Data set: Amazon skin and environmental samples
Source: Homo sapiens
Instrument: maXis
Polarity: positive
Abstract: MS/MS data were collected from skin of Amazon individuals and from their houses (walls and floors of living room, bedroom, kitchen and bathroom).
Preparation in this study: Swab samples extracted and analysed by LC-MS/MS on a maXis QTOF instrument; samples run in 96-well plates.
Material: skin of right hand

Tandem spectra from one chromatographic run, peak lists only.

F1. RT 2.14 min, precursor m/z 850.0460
807.9907 | 100; 850.0532 | 72; 411.9437 | 41; 809.0030 | 36; 660.6848 | 26; 352.2261 | 24; 666.1125 | 23; 281.1362 | 21
351.2678 | 21; 256.9688 | 20

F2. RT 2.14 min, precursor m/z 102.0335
90.5265 | 100; 79.0173 | 73; 100.0362 | 61; 100.5319 | 44; 88.0245 | 43; 99.5298 | 21

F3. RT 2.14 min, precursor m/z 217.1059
217.1039 | 100; 144.0823 | 40; 158.0820 | 26; 107.0817 | 23; 157.0856 | 22; 138.1114 | 20; 170.9848 | 19; 174.0870 | 19
183.1331 | 17; 200.1059 | 17

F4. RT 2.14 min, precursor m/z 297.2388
257.2477 | 100; 239.2352 | 40; 297.2402 | 38; 237.1012 | 24; 256.0646 | 24; 221.1147 | 23; 261.1767 | 21; 233.0582 | 19
87.0462 | 18; 209.0684 | 18

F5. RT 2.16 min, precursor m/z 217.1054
217.1061 | 100; 180.0070 | 47; 179.1358 | 44; 164.1092 | 39; 155.0614 | 38; 157.0872 | 38; 193.9446 | 37; 97.0641 | 36
144.0761 | 34; 176.9447 | 32

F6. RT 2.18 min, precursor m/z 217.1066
158.0772 | 100; 113.9632 | 81; 144.0760 | 79; 177.0584 | 78; 95.0882 | 77; 155.0639 | 76; 90.0675 | 69; 155.1109 | 67
157.0881 | 66; 187.0358 | 66

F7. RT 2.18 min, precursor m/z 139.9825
139.9814 | 100; 95.0843 | 64; 82.0274 | 46; 79.0144 | 45; 97.0680 | 41; 121.9708 | 37; 80.9454 | 35; 121.0380 | 35
97.9927 | 32; 129.0414 | 29

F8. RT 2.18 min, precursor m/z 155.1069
109.1031 | 100; 155.1042 | 97; 113.9654 | 54; 93.0463 | 53; 95.0862 | 52; 91.0550 | 46; 111.0826 | 45; 129.0459 | 44
135.9610 | 37; 131.9780 | 35

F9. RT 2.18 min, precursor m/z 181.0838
97.9698 | 100; 141.9594 | 99; 181.0852 | 58; 158.9799 | 53; 160.0722 | 45; 108.9619 | 42; 165.0886 | 42; 159.9720 | 38
143.9973 | 36; 139.9656 | 34

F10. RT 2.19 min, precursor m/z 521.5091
498.4987 | 100; 515.9375 | 62; 308.1633 | 50; 451.4763 | 48; 507.4901 | 45; 395.9181 | 44; 316.0303 | 42; 328.9247 | 42
424.4734 | 42; 185.0861 | 42

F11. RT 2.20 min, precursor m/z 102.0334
79.0199 | 100; 88.0229 | 88; 84.9601 | 29; 100.0282 | 29; 89.0778 | 14

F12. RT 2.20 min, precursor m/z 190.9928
167.9777 | 100; 149.9662 | 76; 130.0842 | 38; 168.9756 | 33; 151.9530 | 29; 153.0504 | 21; 138.0413 | 18; 119.0486 | 17
139.9830 | 16; 148.9706 | 16

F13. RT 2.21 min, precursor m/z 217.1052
217.1034 | 100; 125.9883 | 49; 111.0420 | 48; 157.0822 | 27; 199.0892 | 24; 181.1209 | 23; 192.9906 | 23; 129.0663 | 22
113.9632 | 22; 144.0760 | 21

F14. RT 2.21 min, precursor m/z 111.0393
99.0154 | 100; 88.0255 | 77; 79.0190 | 43; 97.0288 | 40; 88.0040 | 39; 87.0023 | 38; 96.0093 | 35

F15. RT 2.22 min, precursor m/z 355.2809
355.2796 | 100; 295.1604 | 18; 297.1550 | 18; 197.0774 | 18; 272.0999 | 17; 183.0981 | 17; 288.9769 | 17; 220.9373 | 16
313.1073 | 16; 332.9572 | 16

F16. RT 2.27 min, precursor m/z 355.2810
355.2810 | 100; 233.0611 | 17; 353.2715 | 17; 236.9652 | 16; 312.8891 | 15; 297.1275 | 14; 315.1473 | 14; 241.0807 | 14
295.0783 | 13; 232.1545 | 11

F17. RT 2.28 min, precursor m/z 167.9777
125.9878 | 100; 167.9768 | 87; 125.0573 | 74; 143.9949 | 54; 150.9680 | 43; 102.9724 | 33; 136.9596 | 32; 143.0137 | 32
97.9927 | 31; 133.9885 | 31

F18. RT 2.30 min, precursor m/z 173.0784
173.0808 | 100; 93.0693 | 43; 113.0957 | 41; 169.0509 | 40; 98.9772 | 35; 155.1158 | 35; 109.0999 | 34; 137.0619 | 34
151.0402 | 33; 112.0758 | 31

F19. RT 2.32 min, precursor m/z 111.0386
99.0120 | 100; 87.0039 | 62; 97.9356 | 57; 88.0226 | 56; 77.9998 | 50

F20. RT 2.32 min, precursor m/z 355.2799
355.2825 | 100; 233.0974 | 17; 109.1003 | 15; 267.1621 | 15; 293.0803 | 14; 313.2266 | 14; 229.0780 | 13; 293.1280 | 13
315.1648 | 13; 214.0271 | 12

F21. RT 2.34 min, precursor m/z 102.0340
88.0237 | 100; 79.0194 | 57; 84.9609 | 25; 83.0695 | 15; 91.0151 | 12; 97.0287 | 11; 79.0692 | 6; 100.0023 | 3

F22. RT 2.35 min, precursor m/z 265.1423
265.1395 | 100; 240.1399 | 27; 207.0608 | 25; 151.1208 | 22; 202.1583 | 21; 231.1377 | 20; 249.1447 | 18; 109.1030 | 17
127.1109 | 16; 220.1105 | 15

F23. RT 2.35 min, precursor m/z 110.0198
87.0026 | 100; 79.0197 | 70; 98.9771 | 64; 99.0134 | 51; 89.0139 | 49; 110.0206 | 48; 88.0244 | 38; 104.0910 | 30
99.0483 | 26

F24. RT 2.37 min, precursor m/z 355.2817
355.2807 | 100; 121.0416 | 23; 293.1350 | 19; 295.1125 | 19; 321.2184 | 17; 147.1226 | 16; 215.0610 | 16; 143.1231 | 15
195.1231 | 14; 337.2224 | 14

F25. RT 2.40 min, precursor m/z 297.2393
257.2462 | 100; 239.2357 | 67; 297.2395 | 50; 237.1097 | 49; 239.0902 | 49; 258.2531 | 36; 279.2328 | 31; 117.0872 | 31
174.0582 | 29; 275.2588 | 28

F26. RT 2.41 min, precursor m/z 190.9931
149.9657 | 100; 167.9772 | 72; 130.0881 | 47; 131.0865 | 33; 141.0945 | 32; 141.0307 | 30; 139.0170 | 29; 108.9474 | 25
187.9832 | 24; 172.1070 | 23

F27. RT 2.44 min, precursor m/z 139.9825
139.9816 | 100; 120.9804 | 33; 123.0468 | 29; 109.0200 | 26; 126.9654 | 26; 97.0661 | 22; 115.9702 | 21; 116.9624 | 21
123.0777 | 21; 119.0117 | 20

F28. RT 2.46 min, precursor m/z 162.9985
139.9809 | 100; 121.9715 | 40; 132.0191 | 37; 101.9823 | 26; 84.9601 | 25; 138.9819 | 24; 97.9927 | 23; 120.9782 | 22
143.9997 | 19; 150.9792 | 19

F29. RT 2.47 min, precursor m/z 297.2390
257.2457 | 100; 297.2388 | 88; 239.2350 | 43; 159.1279 | 40; 239.0844 | 35; 180.9417 | 30; 276.1649 | 29; 149.0556 | 28
111.0805 | 27; 279.0733 | 26

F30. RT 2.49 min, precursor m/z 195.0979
195.1007 | 100; 163.0413 | 73; 151.0427 | 68; 116.9711 | 66; 138.0717 | 61; 165.0478 | 60; 162.0579 | 55; 176.0757 | 55
177.0320 | 55; 154.0629 | 54

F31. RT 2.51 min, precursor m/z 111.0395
97.0327 | 100; 96.0112 | 97; 90.0052 | 71; 77.9981 | 68; 99.0168 | 65; 101.0308 | 61; 88.0274 | 60; 100.0103 | 58
109.0200 | 57; 79.0197 | 56

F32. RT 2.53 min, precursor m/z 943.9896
943.9855 | 100; 215.0230 | 24; 615.6177 | 23; 185.1320 | 22; 300.9710 | 22; 386.9385 | 22; 467.9761 | 22; 414.8700 | 21
527.1240 | 21; 805.4073 | 20

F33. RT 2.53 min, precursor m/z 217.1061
217.1032 | 100; 87.0443 | 66; 173.0825 | 56; 97.0699 | 51; 155.0713 | 51; 86.0566 | 48; 108.0900 | 43; 173.1675 | 37
179.0532 | 37; 183.1034 | 36

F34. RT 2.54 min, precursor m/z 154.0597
154.0621 | 100; 140.9858 | 27; 125.0595 | 23; 111.0470 | 22; 131.9756 | 22; 143.0826 | 21; 136.0606 | 20; 151.0084 | 19
95.0833 | 19; 99.0800 | 18

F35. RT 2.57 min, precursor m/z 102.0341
79.0180 | 100; 84.9610 | 46; 88.0227 | 45; 91.0247 | 15; 85.0270 | 10; 82.0220 | 7

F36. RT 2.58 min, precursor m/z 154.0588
95.0862 | 100; 127.0371 | 44; 85.0343 | 36; 135.0492 | 36; 91.0531 | 32; 111.0637 | 28

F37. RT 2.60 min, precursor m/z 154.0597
154.0582 | 100; 79.0215 | 71; 127.0446 | 69; 107.0817 | 53; 152.0706 | 52; 85.0262 | 50; 93.0348 | 45; 95.0921 | 45
137.0958 | 45; 107.0508 | 43

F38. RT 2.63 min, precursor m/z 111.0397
86.9998 | 100; 88.0246 | 90; 99.0148 | 83; 97.0328 | 64; 106.9973 | 40; 101.1408 | 31

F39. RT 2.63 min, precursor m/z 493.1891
185.0778 | 100; 295.1126 | 43; 487.4419 | 38; 249.1136 | 35; 170.0567 | 33; 147.0647 | 32; 269.0260 | 31; 225.0461 | 31
279.1176 | 31; 208.9563 | 30

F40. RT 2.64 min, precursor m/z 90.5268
88.0208 | 100; 79.0172 | 91; 87.0109 | 51; 78.9509 | 44; 87.8978 | 9; 88.0637 | 7

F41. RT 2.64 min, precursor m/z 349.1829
349.1867 | 100; 85.1040 | 16; 291.2253 | 16; 122.0652 | 15; 265.1532 | 15; 331.1894 | 15; 107.0714 | 15; 289.0749 | 15
289.2802 | 14; 333.2984 | 14

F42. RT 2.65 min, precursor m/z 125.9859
95.0146 | 100; 84.0801 | 77; 84.9592 | 72; 97.0602 | 28

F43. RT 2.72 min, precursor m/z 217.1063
217.1035 | 100; 155.0713 | 28; 158.0812 | 21; 157.0706 | 21; 176.0162 | 20; 200.0778 | 20; 173.0826 | 19; 180.1110 | 17
111.0439 | 16; 177.9272 | 16

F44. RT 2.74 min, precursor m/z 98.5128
86.0087 | 100; 79.0180 | 73; 87.0016 | 52

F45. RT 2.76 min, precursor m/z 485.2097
254.0992 | 100; 172.0974 | 59; 255.1021 | 21; 173.1006 | 15; 194.0773 | 8; 266.1446 | 7; 279.1279 | 7; 308.9279 | 7
315.9631 | 7; 306.0519 | 7

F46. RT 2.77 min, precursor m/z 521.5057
507.5052 | 100; 498.4816 | 59; 301.6854 | 57; 381.1064 | 52; 308.1143 | 52; 499.0053 | 52; 213.0423 | 51; 178.0597 | 48
442.4859 | 48; 498.9779 | 48

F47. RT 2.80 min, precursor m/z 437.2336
437.2329 | 100; 155.0713 | 10; 339.2183 | 9; 215.0930 | 8; 86.0954 | 8; 294.0923 | 8; 434.9739 | 8; 87.0443 | 8
335.1301 | 7; 131.0683 | 7

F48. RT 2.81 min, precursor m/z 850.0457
808.0040 | 100; 850.0496 | 34; 809.0056 | 28; 819.3411 | 25; 675.9811 | 23; 720.9437 | 22; 419.2590 | 21; 425.9861 | 21
629.0531 | 21; 228.1253 | 19

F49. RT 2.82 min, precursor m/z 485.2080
254.0983 | 100; 251.1258 | 38; 199.1284 | 37; 404.8086 | 36; 482.2484 | 36; 210.1188 | 35; 256.1193 | 34; 304.9956 | 32
201.1281 | 31; 164.9686 | 31

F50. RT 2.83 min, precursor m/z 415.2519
133.0858 | 100; 172.0948 | 89; 415.2497 | 78; 331.2075 | 75; 89.0630 | 53; 355.2285 | 48; 202.1076 | 46; 221.1417 | 45
358.1722 | 45; 239.0908 | 42

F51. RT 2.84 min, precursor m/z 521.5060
498.9961 | 100; 89.0665 | 87; 363.1218 | 87; 198.0779 | 83; 498.5005 | 77; 307.1695 | 74; 505.4875 | 74; 299.1976 | 73
181.0888 | 72; 123.0821 | 71

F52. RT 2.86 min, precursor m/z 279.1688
279.1649 | 100; 120.0791 | 97; 202.0143 | 58; 115.0524 | 58; 232.1121 | 53; 129.0934 | 53; 196.0210 | 53; 263.1498 | 53
86.0991 | 50; 156.1402 | 49

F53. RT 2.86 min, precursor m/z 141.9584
125.0964 | 100; 83.0859 | 67; 82.0256 | 63; 100.9509 | 63; 141.9577 | 61; 97.9671 | 59; 131.0409 | 58; 128.9601 | 55
85.0307 | 49; 111.9854 | 47

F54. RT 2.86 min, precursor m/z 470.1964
254.0994 | 100; 172.0971 | 52; 229.1624 | 27; 406.9634 | 26; 239.0914 | 26; 394.0611 | 24; 268.1202 | 24; 418.2419 | 24
253.0828 | 21; 275.1219 | 21

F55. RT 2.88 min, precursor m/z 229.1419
229.1416 | 100; 166.1145 | 44; 113.9611 | 38; 89.0609 | 34; 171.1043 | 34; 83.0877 | 33; 95.0455 | 32; 202.1132 | 29
208.1380 | 29; 211.1311 | 29

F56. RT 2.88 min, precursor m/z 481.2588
481.2624 | 100; 254.1004 | 15; 172.1024 | 11; 239.0927 | 10; 251.1289 | 9; 173.0969 | 7; 212.0627 | 7; 344.8808 | 7
87.0443 | 6; 253.1429 | 6

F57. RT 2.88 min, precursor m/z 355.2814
355.2790 | 100; 342.1946 | 33; 195.0730 | 31; 313.1916 | 28; 335.1446 | 27; 149.1356 | 26; 215.0609 | 26; 163.1200 | 25
267.0892 | 24; 304.1559 | 24

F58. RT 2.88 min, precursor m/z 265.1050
95.0843 | 100; 265.1020 | 83; 189.1243 | 63; 191.0728 | 63; 207.1553 | 62; 164.0761 | 61; 197.1164 | 61; 101.0608 | 57
123.1196 | 57; 113.1328 | 56

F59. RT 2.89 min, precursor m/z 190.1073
167.9786 | 100; 190.1043 | 83; 104.9833 | 41; 130.0875 | 40; 167.0536 | 39; 188.1304 | 39; 119.9802 | 37; 139.9773 | 34
166.9765 | 34; 149.9712 | 34

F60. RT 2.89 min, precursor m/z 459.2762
459.2776 | 100; 239.0877 | 73; 251.1289 | 70; 133.0842 | 60; 297.1251 | 60; 272.1523 | 40; 87.0461 | 39; 437.0204 | 39
177.1080 | 36; 267.1512 | 35
